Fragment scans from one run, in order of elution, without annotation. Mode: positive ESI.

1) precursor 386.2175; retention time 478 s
103.0389:48 163.0755:57 164.1072:96 171.1168:28 205.1227:28 206.1541:737 224.1647:999 231.1380:36 259.1329:37 273.1484:38 277.1430:30 291.1587:41 294.1696:114 309.1695:35 319.1543:43 337.1276:43 337.1650:60 351.1811:52

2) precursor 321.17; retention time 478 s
107.0855:107 119.0856:121 133.1010:108 145.1014:119 159.1167:125 173.0961:131 173.1325:114 187.1116:120 201.0910:119 215.1431:129 219.1024:113 243.1380:180 257.1537:154 261.1475:152 275.1637:121 303.1581:251 303.1945:134 321.1674:999

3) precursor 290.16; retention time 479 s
81.0701:92 83.0493:999 87.0442:480 93.0701:103 101.0598:222 155.0704:593 163.1121:225 169.0861:743 173.0813:336 195.1382:315 223.1339:101 230.1199:100 241.1072:95 241.1441:188 255.1234:93 258.1139:95 272.2373:246 273.1328:377

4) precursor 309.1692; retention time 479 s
119.0856:518 121.1014:571 133.1013:566 145.1011:487 149.0964:456 161.0963:452 171.1171:620 175.1118:519 189.0913:483 203.1069:498 217.1227:606 231.1016:480 231.1378:628 249.1487:505 259.1334:488 277.1435:657 291.1592:689 309.1689:999

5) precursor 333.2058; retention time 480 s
145.1012:216 157.1015:255 171.1171:255 185.1328:227 199.1117:211 241.1591:241 255.1379:212 255.1744:231 265.1591:349 273.1488:240 273.1851:229 283.1687:815 287.1641:427 301.1441:209 301.1797:999 315.1589:346 315.1961:217 333.2056:333

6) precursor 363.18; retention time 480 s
95.0857:230 107.0855:251 119.0856:269 145.1012:237 157.1016:257 171.1171:235 187.1119:230 197.1322:255 257.1535:261 271.1678:233 285.1486:382 299.1641:318 303.1588:244 313.1427:260 317.1745:259 331.1535:375 345.1702:419 363.1794:999

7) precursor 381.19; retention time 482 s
81.0701:881 93.0699:997 95.0855:782 105.0700:764 107.0854:988 119.0857:924 121.1012:761 123.0804:768 133.1012:868 145.1012:888 157.1012:816 159.1170:768 243.1389:792 285.1480:906 303.1589:979 331.1547:910 349.1644:824 381.1891:999

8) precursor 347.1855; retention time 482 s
95.0855:112 107.0854:157 119.0855:126 121.1014:110 135.0805:121 145.1013:121 171.1164:108 199.1118:104 205.1223:166 241.1588:105 269.1537:148 283.1697:144 287.1645:126 291.1226:463 301.1797:182 315.1595:131 329.1745:278 347.1857:999

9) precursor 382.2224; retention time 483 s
125.0597:78 139.0754:82 147.1169:100 161.1327:55 193.1226:47 195.1380:97 217.1225:73 245.1172:61 255.1745:58 273.1846:205 283.1690:84 291.1949:197 301.1794:251 319.1895:192 329.1743:69 333.1693:57 347.1857:999 365.1964:541

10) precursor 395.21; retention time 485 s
121.1011:657 133.1012:479 165.0911:555 171.1170:704 217.1223:649 221.1526:433 229.1228:393 231.1385:389 249.1480:555 257.1536:420 271.1693:487 285.1486:536 303.1591:666 317.1753:514 331.1907:513 349.2009:672 377.1985:597 395.2070:999

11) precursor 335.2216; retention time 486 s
107.0857:623 119.0858:542 133.1012:539 145.1011:530 159.1171:583 171.1172:694 173.0963:513 173.1328:574 197.1326:522 215.1070:622 243.1378:553 257.1537:795 271.1693:511 289.1796:538 299.2007:522 317.1750:999 317.2115:624 335.2218:853

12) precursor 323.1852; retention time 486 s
105.0700:81 107.0856:65 119.0857:79 131.0855:73 143.0856:75 145.1013:103 157.1013:76 159.1172:66 169.1012:77 189.0910:83 209.1327:75 227.1433:114 231.1380:71 245.1537:455 255.1380:292 273.1485:999 291.1588:74 305.1742:91

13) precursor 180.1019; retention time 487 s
120.0443:59 137.0471:261 152.0706:855 165.0785:232 180.1019:999

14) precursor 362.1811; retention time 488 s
87.0441:132 107.0856:20 123.0803:23 143.0703:44 155.0703:999 173.0809:115 241.1066:93 259.1172:155 327.1559:23 330.1717:20 344.1900:22 345.1551:167

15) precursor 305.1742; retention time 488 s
107.0855:158 145.1012:176 157.1015:203 159.1171:165 171.1169:181 185.0962:161 185.1323:150 199.1119:179 203.1065:148 227.1428:183 231.1024:151 231.1376:149 245.1164:181 245.1534:226 259.1690:234 273.1478:158 287.1644:419 305.1738:999

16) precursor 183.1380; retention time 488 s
81.0701:65 91.0543:70 93.0700:999 95.0855:55 105.0699:89 107.0856:66 109.0648:34 109.1012:51 113.9638:59 123.0805:41 123.1168:89 125.0962:772 131.9744:30 133.1012:538 151.1118:223 159.9693:20 165.1276:33 183.1383:52

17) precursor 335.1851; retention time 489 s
105.0700:275 107.0854:334 119.0857:358 133.1011:316 145.1013:271 157.1012:294 159.1167:311 173.0963:282 173.1322:281 187.1118:295 215.1068:290 243.1384:354 257.1533:368 271.1692:279 303.1587:369 317.1745:524 317.2115:282 335.1848:999

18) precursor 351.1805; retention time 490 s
95.0857:632 107.0856:496 145.1010:599 159.1167:535 171.1170:550 185.1324:505 213.1270:513 245.1538:509 259.1334:530 273.1487:887 287.2004:690 301.1432:554 301.1796:585 315.1955:999 319.1537:623 333.1689:878 333.2064:924 351.1787:966

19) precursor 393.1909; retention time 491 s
105.0698:281 107.0857:346 121.1011:240 123.0801:260 135.0807:291 145.1015:243 157.1012:252 173.0955:233 227.1423:241 255.1381:304 283.1334:261 297.1481:280 301.1441:332 315.1588:391 343.1540:254 361.1652:420 375.1805:325 393.1890:999

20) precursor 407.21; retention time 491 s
107.0858:352 109.0647:364 119.0855:358 159.1168:321 161.0963:371 255.1383:288 269.1535:322 283.1693:273 297.1483:268 311.1641:303 315.1586:273 329.1373:312 329.1752:366 357.1698:305 375.1367:274 375.1843:393 389.1961:397 407.2060:999

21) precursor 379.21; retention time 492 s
107.0855:896 119.0856:844 145.1011:752 157.1015:877 159.1170:868 161.0962:733 173.0967:824 199.1120:873 213.1276:818 227.1071:740 241.1226:830 255.1374:793 287.1638:706 301.1433:724 329.1373:830 347.1482:945 361.1624:832 379.2116:999

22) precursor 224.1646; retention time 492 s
107.0856:16 110.0601:32 136.0755:23 138.0913:92 150.0910:29 152.1071:43 163.0992:35 164.1069:245 178.1225:49 180.1385:21 192.1111:16 206.1541:769 224.1647:999

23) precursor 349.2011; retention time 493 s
107.0855:515 119.0857:451 121.1011:409 145.1013:413 157.1012:406 229.1221:423 243.1385:387 257.1174:424 271.1330:576 271.1691:460 289.1431:452 299.1636:584 313.1792:409 317.1378:412 317.1747:451 331.1531:390 331.1907:743 349.2009:999

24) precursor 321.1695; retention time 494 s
93.0699:239 95.0856:242 107.0854:242 159.1169:272 173.0961:255 173.1326:259 187.1117:260 201.1274:267 215.1432:266 229.1225:256 243.1380:450 257.1533:251 261.1488:486 275.1643:336 289.1436:296 303.1589:456 303.1951:246 321.1691:999

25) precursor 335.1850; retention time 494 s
83.0493:251 119.0855:270 121.1013:251 135.0806:279 145.1011:276 161.0962:227 171.1165:272 173.0962:234 187.1119:266 215.1066:247 229.1226:275 243.1380:294 257.1535:293 271.1689:272 289.1796:275 303.1592:260 317.1747:458 335.1845:999

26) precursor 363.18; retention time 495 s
95.0856:224 171.1165:232 197.1332:234 225.1281:254 239.1435:243 243.1374:274 257.1538:251 267.1381:247 271.1349:273 271.1668:283 285.1486:357 299.1646:289 303.1591:311 317.1746:431 331.1545:342 345.1698:388 345.2067:239 363.1798:999

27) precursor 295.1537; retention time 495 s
107.0856:625 109.0649:440 123.0805:524 131.0856:419 135.0805:999 149.0964:523 157.1013:417 161.0964:480 173.1325:561 175.1120:490 203.1068:550 207.1016:575 217.1229:591 221.1165:409 235.1325:577 263.1278:452 277.1801:462 295.1564:665

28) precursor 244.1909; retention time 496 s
81.0700:67 83.0856:85 93.0699:70 95.0855:37 97.0648:39 107.0855:60 109.1011:27 111.0804:37 121.1011:44 135.1167:24 149.1325:301 159.1168:57 166.1590:219 167.1430:149 177.1273:44 184.1696:55 194.1538:50 212.1644:999

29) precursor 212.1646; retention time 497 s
81.0701:206 83.0857:286 93.0700:219 95.0856:113 97.0648:127 100.0758:79 107.0856:171 109.1012:71 111.0805:103 114.0916:67 121.1012:142 149.1326:548 159.1169:88 166.1592:804 167.1432:187 184.1695:120 194.1531:68 212.1647:999

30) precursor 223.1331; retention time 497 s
83.0857:414 93.0700:148 95.0856:200 97.0285:460 107.0856:999 119.0856:212 121.1012:274 123.0804:135 125.0962:593 135.1168:257 145.1013:222 159.1169:216 163.1119:685 165.0911:230 181.1223:679 191.1067:212 205.1225:212 223.1328:521

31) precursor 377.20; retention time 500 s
107.0855:223 119.0857:231 121.1011:235 133.1014:249 140.0376:324 145.1013:232 183.1163:247 197.1320:232 225.1278:221 257.1531:220 271.1694:220 281.1535:234 299.1641:429 327.1588:324 331.1905:215 345.1701:305 359.1857:453 377.1960:999

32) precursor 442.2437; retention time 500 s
107.0855:481 109.0648:468 241.1233:558 269.1532:536 287.1279:540 315.1592:538 329.1743:713 333.1357:525 333.1636:498 343.1541:573 347.1486:819 347.1829:670 357.1683:472 361.1648:635 375.1832:700 393.1443:685 393.1963:999 407.2150:595

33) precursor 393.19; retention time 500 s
93.0700:266 95.0855:274 105.0698:289 107.0855:270 109.0645:259 145.1011:269 157.1010:295 255.1377:279 269.1541:279 283.1325:268 287.1642:228 297.1484:243 315.1584:334 343.1542:316 347.1848:234 361.1640:395 375.1771:349 393.1891:999

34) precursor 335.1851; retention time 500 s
83.0493:293 95.0858:261 107.0854:308 109.1013:270 119.0855:287 133.1012:285 135.0800:273 159.1172:279 173.0962:269 187.1116:305 229.1227:283 243.1384:357 257.1537:409 271.1692:283 289.1799:273 303.1591:566 317.1747:525 335.1849:999

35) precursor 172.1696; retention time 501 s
116.1070:184 130.1591:186 172.1696:999

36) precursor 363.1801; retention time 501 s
81.0702:207 107.0857:209 123.0802:196 133.1013:209 157.1011:198 159.1167:203 161.0963:212 171.1165:206 239.1429:233 257.1536:209 285.1485:330 299.1642:262 303.1591:241 317.1745:234 331.1538:242 345.1697:412 345.2065:198 363.1787:999

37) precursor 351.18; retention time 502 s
107.0856:465 119.0858:414 121.1013:425 123.0803:469 145.1015:450 157.1014:414 159.1171:543 171.1169:441 185.1324:433 231.1383:497 255.1389:443 259.1333:410 273.1487:700 287.1641:431 291.1591:414 319.1540:519 333.1691:584 351.1780:999

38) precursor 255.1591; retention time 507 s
95.0856:49 107.0855:35 109.1013:161 111.0805:33 125.0962:50 135.0806:40 137.0962:67 139.0754:126 149.1326:114 151.1483:111 153.0911:26 167.1432:85 175.1481:26 191.1429:39 193.1588:40 195.1380:999 237.1483:26 255.1596:92

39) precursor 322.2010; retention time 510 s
83.0493:54 105.0700:23 119.0856:75 173.0962:32 187.1118:65 189.1275:42 227.1433:65 241.1588:62 259.1692:20 269.1534:56 287.1640:999 305.1744:231 322.2029:117

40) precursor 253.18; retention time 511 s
89.0598:999 97.0649:106 109.0648:68 119.0856:65 125.0597:79 129.0911:129 133.1012:74 147.1170:64 151.0393:84 161.1326:81 165.0911:131 175.1119:70 179.1074:74 179.1431:336 193.1225:121 221.1181:199 221.1534:195 253.1802:317

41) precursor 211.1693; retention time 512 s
81.0700:26 95.0491:51 95.0855:92 97.0648:150 99.0441:54 107.0855:39 109.0648:45 109.1012:186 119.0856:42 123.0804:111 133.1011:35 137.0961:999 151.0753:28 151.1117:40 155.1066:139 179.1062:26 193.1588:31 211.1689:130

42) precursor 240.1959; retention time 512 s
79.0544:101 81.0700:456 83.0855:140 93.0698:115 95.0856:999 97.1012:54 107.0855:188 109.1014:357 121.1014:237 135.1167:146 145.1014:50 166.0943:47 180.1465:50 183.1740:207 187.1485:237 205.1584:116 222.0408:160 223.1704:208

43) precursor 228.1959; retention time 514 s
81.0701:332 83.0858:143 93.0699:94 95.0856:531 105.0700:79 107.0855:77 109.1013:200 119.0855:159 133.1012:125 135.1167:80 161.1325:225 169.1588:278 175.1480:135 179.1438:102 196.1698:200 197.1540:91 211.1697:172 228.1963:999

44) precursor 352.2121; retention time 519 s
84.0809:187 86.0966:999 119.0857:104 121.1014:126 130.0863:205 132.1019:77 147.0807:78 147.1168:127 165.0912:365 165.1275:188 175.1120:109 183.1020:132 193.1225:248 221.1173:83 236.1365:77 317.1754:102 335.1846:139 352.2131:703

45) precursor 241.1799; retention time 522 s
81.0701:140 93.0699:137 95.0856:187 107.0856:250 109.1011:121 121.1012:227 123.0802:117 123.1169:113 147.1168:124 149.0961:151 153.0912:141 163.1116:124 177.1640:123 181.1220:119 209.1201:119 209.1536:999 223.1694:340 241.1800:200

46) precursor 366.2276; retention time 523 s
86.0966:999 95.0857:218 107.0857:302 119.0856:248 121.1012:256 132.1020:345 133.1013:303 147.1167:232 149.0965:264 179.1068:205 189.1277:362 217.1226:464 234.0448:260 235.1326:318 331.1908:434 349.1635:261 349.2015:453 366.2289:957

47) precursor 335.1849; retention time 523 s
107.0855:281 109.1012:240 119.0858:274 145.1011:275 157.1012:267 159.1165:279 173.0965:268 183.1168:243 197.1322:240 215.1065:256 215.1425:247 243.1382:352 257.1537:334 275.1643:304 303.1594:374 317.1747:458 317.2108:278 335.1847:999

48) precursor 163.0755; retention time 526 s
91.0542:25 93.0700:25 105.0336:999 107.0854:39 117.0703:21 121.0648:28 121.1010:29 135.0803:34 145.1014:34 163.0754:350

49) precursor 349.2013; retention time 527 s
93.0699:320 107.0856:326 109.0651:326 109.1011:340 119.0856:319 135.0805:539 159.1169:334 161.0965:354 215.1075:316 229.1220:407 271.1361:371 271.1674:464 285.1848:453 289.1433:314 313.1799:438 317.1386:372 331.1906:763 349.2007:999

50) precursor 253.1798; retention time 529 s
85.0649:963 93.0700:579 95.0855:648 105.0699:572 107.0855:824 109.1012:528 113.0597:553 119.0856:874 121.1012:757 125.0962:589 133.1012:863 137.0960:536 159.1168:718 175.1481:592 177.1273:513 217.1587:999 221.1534:815 235.1692:851

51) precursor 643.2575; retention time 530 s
81.0698:8 95.0490:10 95.0855:11 107.0856:14 149.0966:11 159.1170:13 195.0629:258 213.0734:94 281.0994:421 299.1092:103 367.1370:234 385.1474:125 453.1730:138 471.1831:66 539.2106:77 557.2205:36 561.3416:9 643.2570:999

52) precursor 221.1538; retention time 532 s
93.0700:119 95.0492:999 95.0856:153 105.0700:165 107.0855:181 119.0856:211 121.1011:124 133.1012:139 143.0855:114 145.1013:126 147.1169:127 161.0962:233 161.1325:182 163.1118:119 175.1479:157 185.1326:208 203.1431:349 221.1536:567

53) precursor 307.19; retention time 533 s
95.0856:78 119.0855:100 123.0806:84 133.1011:77 145.1012:85 159.1172:102 173.1327:70 187.1113:118 205.1219:75 215.1067:111 229.1230:92 229.1587:70 233.1167:71 247.1335:109 275.1284:107 275.1639:104 289.1793:131 307.1879:999

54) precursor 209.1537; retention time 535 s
81.0700:345 85.0648:264 93.0699:270 95.0855:675 97.0648:194 105.0700:346 107.0855:999 121.1012:316 131.0856:354 133.1012:798 135.0805:254 149.0963:340 149.1327:275 151.1118:376 153.0912:207 173.1326:487 191.1431:367 209.1531:749

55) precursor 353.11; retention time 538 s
93.0700:999 107.0857:711 109.0649:750 109.1011:704 119.0855:732 121.1012:671 123.0803:796 133.1011:705 145.1012:960 159.1164:823 173.0964:731 201.1278:672 229.1219:697 243.1373:719 257.1535:708 275.1646:837 303.1582:662 321.1689:750

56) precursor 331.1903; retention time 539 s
95.0854:139 99.0441:228 107.0856:152 109.1014:255 111.1171:164 119.0855:138 133.1015:142 157.1015:156 159.0805:197 169.1011:154 183.1166:193 211.1124:160 269.1902:133 271.1697:192 285.1850:217 299.0444:194 313.1798:387 331.1902:999

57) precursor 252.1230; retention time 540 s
178.0502:31 196.0605:860 217.1583:20 224.0920:846 252.1231:999

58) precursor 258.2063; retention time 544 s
81.0699:108 83.0855:79 93.0698:42 95.0854:91 97.0647:33 97.1011:66 107.0854:91 109.1011:25 111.0803:34 121.1010:74 131.0854:27 163.1480:243 173.1323:97 180.1745:268 181.1584:116 198.1850:46 208.1693:66 226.1800:999

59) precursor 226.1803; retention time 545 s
81.0700:269 83.0856:261 93.0699:112 95.0855:241 97.0648:69 97.1012:167 107.0855:198 111.0804:72 121.1012:186 124.1121:87 138.1277:62 163.1481:355 173.1325:103 180.1747:790 181.1586:115 198.1852:108 208.1695:83 226.1801:999

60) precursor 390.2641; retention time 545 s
79.0545:92 86.0965:999 93.0699:150 97.0649:168 105.0700:108 107.0856:116 111.0441:148 119.0856:82 132.1019:721 135.1169:83 145.1012:162 187.0965:302 210.1489:126 226.1439:451 294.2061:283 372.2541:121 373.1862:288 390.2649:491

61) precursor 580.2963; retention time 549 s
81.0700:28 83.0493:999 87.0441:179 93.0698:50 101.0598:288 119.0853:41 155.0704:421 169.0861:430 173.0811:117 183.1017:56 187.0962:134 191.0915:42 244.2641:47 255.1226:46 259.1178:70 273.1327:96 359.1689:27 447.3459:42

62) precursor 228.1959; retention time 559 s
81.0698:399 83.0854:283 93.0697:123 95.0853:999 97.0645:79 97.1009:259 107.0852:75 109.1009:617 111.0801:93 119.0852:174 123.1164:76 133.1008:198 137.0957:70 147.1164:100 151.1477:82 175.1477:485 193.1581:187 228.1952:70

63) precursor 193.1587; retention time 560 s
79.0544:83 81.0701:259 91.0543:124 93.0699:197 95.0856:421 105.0699:147 107.0856:163 109.1012:247 119.0492:108 119.0856:311 120.0525:195 121.1012:107 133.1012:344 135.1168:123 147.1168:197 149.1326:180 175.1482:883 193.1588:999

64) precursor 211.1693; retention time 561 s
81.0701:473 83.0857:336 85.0285:386 93.0700:218 95.0856:921 97.1012:218 105.0700:181 107.0856:197 109.1013:570 119.0856:293 133.1013:341 135.1169:210 137.0961:157 147.1169:157 151.1483:218 175.1483:611 193.1588:263 211.1693:999

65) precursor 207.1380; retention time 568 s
85.0649:509 91.0542:50 93.0699:87 95.0491:175 105.0699:90 107.0855:574 109.0649:58 111.0804:89 119.0856:103 121.1012:130 123.0803:53 131.0855:124 137.0961:47 147.1168:226 149.0962:999 161.1325:49 189.1274:125 207.1379:235

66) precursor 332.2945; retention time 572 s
114.1278:399 219.1746:999 314.2831:38 332.2944:799

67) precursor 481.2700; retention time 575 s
88.0394:30 91.0543:74 97.1012:27 105.0700:77 120.0809:398 125.0962:213 129.0699:77 133.0649:46 157.0647:24 174.0915:256 175.0754:48 192.1019:112 210.1126:999 244.1696:181 262.1799:27 272.1647:31 453.2766:21 463.2587:28

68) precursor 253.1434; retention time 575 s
95.0856:82 107.0856:53 109.1012:101 119.0856:67 123.0441:64 133.1013:100 137.0598:294 137.0959:58 139.0755:50 161.0963:74 165.0547:377 165.0910:63 179.1067:999 193.1224:223 195.1380:154 203.1796:67 221.1176:345 253.1416:139

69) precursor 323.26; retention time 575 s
93.0698:7 95.0854:7 107.0854:9 115.0754:241 116.0788:147 119.0856:8 121.1011:7 123.0803:7 133.1009:7 135.0805:7 157.1011:6 159.1166:6 185.1323:6 213.1281:7 231.1008:7 231.1380:7 291.1591:9 323.2562:999

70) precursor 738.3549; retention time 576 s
83.0493:350 87.0443:186 93.0696:26 101.0598:92 107.0856:26 121.1013:25 133.1011:25 155.0703:999 169.0861:195 173.0815:154 187.0963:24 191.0915:37 241.1072:90 255.1232:67 259.1172:148 273.1319:31 277.1304:26 345.1553:86

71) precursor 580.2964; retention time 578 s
83.0493:500 87.0442:356 101.0598:311 115.0754:104 119.0703:78 133.1012:67 155.0704:999 169.0862:239 173.0812:202 187.0966:102 205.1072:65 241.1068:79 255.1232:56 259.1173:170 273.1314:106 291.1430:91 305.1591:75 359.1708:55

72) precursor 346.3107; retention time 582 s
83.0857:17 87.0440:17 100.1120:26 114.1278:446 135.0804:30 163.1117:28 177.1273:14 233.1901:561 234.1855:14 265.1430:13 284.2946:22 286.1805:14 328.2982:29 346.3104:999

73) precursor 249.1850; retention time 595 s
95.0856:73 107.0855:94 121.1012:72 133.1011:117 147.1168:108 161.1325:76 163.1482:141 171.1169:69 173.1325:104 177.1638:72 189.1637:107 203.1795:135 207.1745:84 213.1638:353 221.1540:77 221.1899:69 231.1744:204 249.1848:999

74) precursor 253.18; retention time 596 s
95.0492:35 97.0284:74 99.0442:24 107.0855:25 109.1013:24 119.0856:23 123.0441:78 133.1010:21 137.0961:32 141.0546:420 151.1119:39 175.1482:28 179.0857:59 179.1068:175 179.1427:42 197.1172:999 221.1538:33 253.1801:187

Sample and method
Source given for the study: environmental samples
MS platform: Q Exactive
Setting: coral reef, Moorea
Extract: solid-phase extraction (PPL)
Material: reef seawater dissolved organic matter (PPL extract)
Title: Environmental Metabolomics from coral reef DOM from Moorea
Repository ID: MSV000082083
